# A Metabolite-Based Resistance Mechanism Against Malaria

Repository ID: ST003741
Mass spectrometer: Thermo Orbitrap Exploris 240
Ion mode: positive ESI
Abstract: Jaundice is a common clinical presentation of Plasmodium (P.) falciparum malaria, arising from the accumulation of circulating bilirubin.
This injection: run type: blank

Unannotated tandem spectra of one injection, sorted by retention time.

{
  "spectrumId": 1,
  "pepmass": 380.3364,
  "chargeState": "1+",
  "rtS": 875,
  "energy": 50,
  "peaks": [[51.6040,77],[77.7736,79],[88.4415,69],[94.2771,100],[146.5603,76],[160.2691,81],[268.3525,82],[284.0624,83]]
}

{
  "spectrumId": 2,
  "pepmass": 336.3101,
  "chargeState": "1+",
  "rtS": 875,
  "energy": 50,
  "peaks": [[67.0829,81],[90.9327,85],[124.4966,100]]
}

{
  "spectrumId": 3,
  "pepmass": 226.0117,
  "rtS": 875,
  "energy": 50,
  "peaks": [[59.1836,100],[65.3156,80],[94.6306,96],[94.8465,71],[115.1720,88],[146.3048,84],[210.8674,82]]
}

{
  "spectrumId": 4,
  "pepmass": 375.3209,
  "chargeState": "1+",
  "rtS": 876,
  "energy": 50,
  "peaks": [[63.5272,82],[75.0334,84],[84.6964,86],[90.4687,99],[259.5536,100]]
}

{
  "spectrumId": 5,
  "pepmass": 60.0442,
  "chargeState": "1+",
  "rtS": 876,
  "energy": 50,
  "peaks": [[42.0338,2],[43.0177,37],[60.0443,100]]
}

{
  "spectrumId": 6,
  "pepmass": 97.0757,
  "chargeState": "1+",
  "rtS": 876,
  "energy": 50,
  "peaks": [[42.2299,9],[54.5538,11],[67.4519,9],[97.0758,100]]
}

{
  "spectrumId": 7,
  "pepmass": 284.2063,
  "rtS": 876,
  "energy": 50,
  "peaks": [[68.3164,65],[71.7802,69],[78.0165,80],[163.0719,75],[182.5886,100]]
}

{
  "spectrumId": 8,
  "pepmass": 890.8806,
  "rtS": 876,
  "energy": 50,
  "peaks": [[110.0578,45],[110.0707,100],[503.9060,51],[661.7372,54],[856.9911,46]]
}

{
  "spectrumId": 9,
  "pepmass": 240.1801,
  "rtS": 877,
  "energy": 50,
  "peaks": [[51.8183,100],[52.0810,97],[54.7087,99],[60.6110,88],[126.9054,99]]
}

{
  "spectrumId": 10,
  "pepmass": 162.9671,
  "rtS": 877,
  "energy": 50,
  "peaks": [[46.5233,100],[74.3784,93],[100.1120,89]]
}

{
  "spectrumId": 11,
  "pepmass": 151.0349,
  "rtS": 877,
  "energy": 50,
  "peaks": [[41.7239,22],[45.0334,100],[58.0813,20],[63.2906,24],[69.8113,22]]
}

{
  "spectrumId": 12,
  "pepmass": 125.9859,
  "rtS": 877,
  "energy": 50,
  "peaks": [[44.2775,45],[58.0899,44],[62.3216,44],[82.1514,44],[84.9599,100],[85.9984,48],[102.6340,41]]
}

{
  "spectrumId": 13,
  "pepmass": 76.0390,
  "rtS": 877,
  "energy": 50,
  "peaks": [[60.0777,43],[65.8337,36],[76.0393,100]]
}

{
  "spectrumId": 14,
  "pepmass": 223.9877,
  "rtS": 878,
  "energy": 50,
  "peaks": [[65.6519,100],[69.9924,96],[70.6676,93],[175.4312,91]]
}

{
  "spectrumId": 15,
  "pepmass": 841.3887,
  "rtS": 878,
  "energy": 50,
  "peaks": [[110.0711,100],[120.0811,91],[129.1012,59],[398.9274,52]]
}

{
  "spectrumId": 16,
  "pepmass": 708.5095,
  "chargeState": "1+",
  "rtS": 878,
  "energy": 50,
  "peaks": [[87.1216,59],[115.0422,64],[193.9802,57],[243.9046,55],[439.2027,97],[495.2644,99],[551.3302,100]]
}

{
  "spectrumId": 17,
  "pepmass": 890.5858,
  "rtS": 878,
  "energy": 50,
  "peaks": [[110.0712,100],[120.0811,54],[285.2393,43],[292.1227,40],[686.4605,44]]
}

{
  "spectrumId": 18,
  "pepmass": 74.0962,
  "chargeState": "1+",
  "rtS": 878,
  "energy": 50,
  "peaks": [[46.0650,11],[74.0963,100]]
}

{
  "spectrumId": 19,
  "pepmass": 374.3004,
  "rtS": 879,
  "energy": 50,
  "peaks": [[52.8092,100],[72.7268,87],[73.8472,83],[78.7016,83],[87.9454,83],[93.4008,78],[151.4641,93],[160.3624,88],[182.6437,91],[228.4314,90]]
}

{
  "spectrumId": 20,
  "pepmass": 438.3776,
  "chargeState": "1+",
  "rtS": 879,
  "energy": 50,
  "peaks": [[57.8340,73],[74.6800,87],[148.4068,100],[183.0765,82]]
}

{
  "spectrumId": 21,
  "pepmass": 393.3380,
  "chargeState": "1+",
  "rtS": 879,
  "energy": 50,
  "peaks": [[56.9838,24],[57.0864,20],[251.1663,24],[322.2520,100]]
}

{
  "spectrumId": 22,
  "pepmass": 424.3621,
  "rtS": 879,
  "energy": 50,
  "peaks": [[138.1757,94],[195.1606,99],[233.2298,94],[303.8554,100]]
}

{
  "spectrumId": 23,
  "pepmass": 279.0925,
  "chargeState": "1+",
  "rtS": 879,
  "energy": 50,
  "peaks": [[82.0585,59],[83.4357,78],[89.7585,75],[91.1715,76],[105.7966,71],[113.8686,67],[135.6976,65],[279.0954,100]]
}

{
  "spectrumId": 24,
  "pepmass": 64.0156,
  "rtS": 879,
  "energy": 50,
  "peaks": [[48.4487,84],[57.7040,100]]
}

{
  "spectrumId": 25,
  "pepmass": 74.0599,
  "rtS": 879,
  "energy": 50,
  "peaks": [[46.0650,100],[74.0599,7]]
}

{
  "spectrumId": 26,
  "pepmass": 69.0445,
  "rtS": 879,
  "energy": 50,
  "peaks": [[62.3643,10],[66.7696,9],[69.0447,100]]
}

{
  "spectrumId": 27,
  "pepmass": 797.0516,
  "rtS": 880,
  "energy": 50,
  "peaks": [[89.9366,76],[94.9613,98],[101.8502,79],[108.0050,80],[127.0083,82],[161.0357,76],[163.1450,100],[175.1355,94],[220.8950,76],[245.2896,81],[247.1703,80],[256.9371,82],[286.8362,75],[357.7389,85],[359.2429,77],[367.9954,85],[374.6594,82],[431.0005,82],[435.0680,78],[441.2447,98],[448.8598,77],[457.4926,83],[470.3579,83],[481.1646,87],[514.4971,89],[544.1411,83],[573.0807,84],[573.7595,79],[675.0270,84],[704.4705,85],[718.9248,84],[747.3024,77],[779.9514,78],[780.1362,91],[792.7494,81],[794.4196,83]]
}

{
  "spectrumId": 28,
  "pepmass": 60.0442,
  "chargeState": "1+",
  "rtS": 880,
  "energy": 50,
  "peaks": [[42.0336,2],[43.0177,36],[60.0443,100]]
}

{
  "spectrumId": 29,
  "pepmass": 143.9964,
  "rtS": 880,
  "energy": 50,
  "peaks": [[72.0809,100],[89.0769,59],[94.9406,67],[113.9556,60]]
}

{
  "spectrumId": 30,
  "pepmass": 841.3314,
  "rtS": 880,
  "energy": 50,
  "peaks": [[110.0715,100],[165.3697,36],[195.5995,35],[393.5238,39],[605.7165,30]]
}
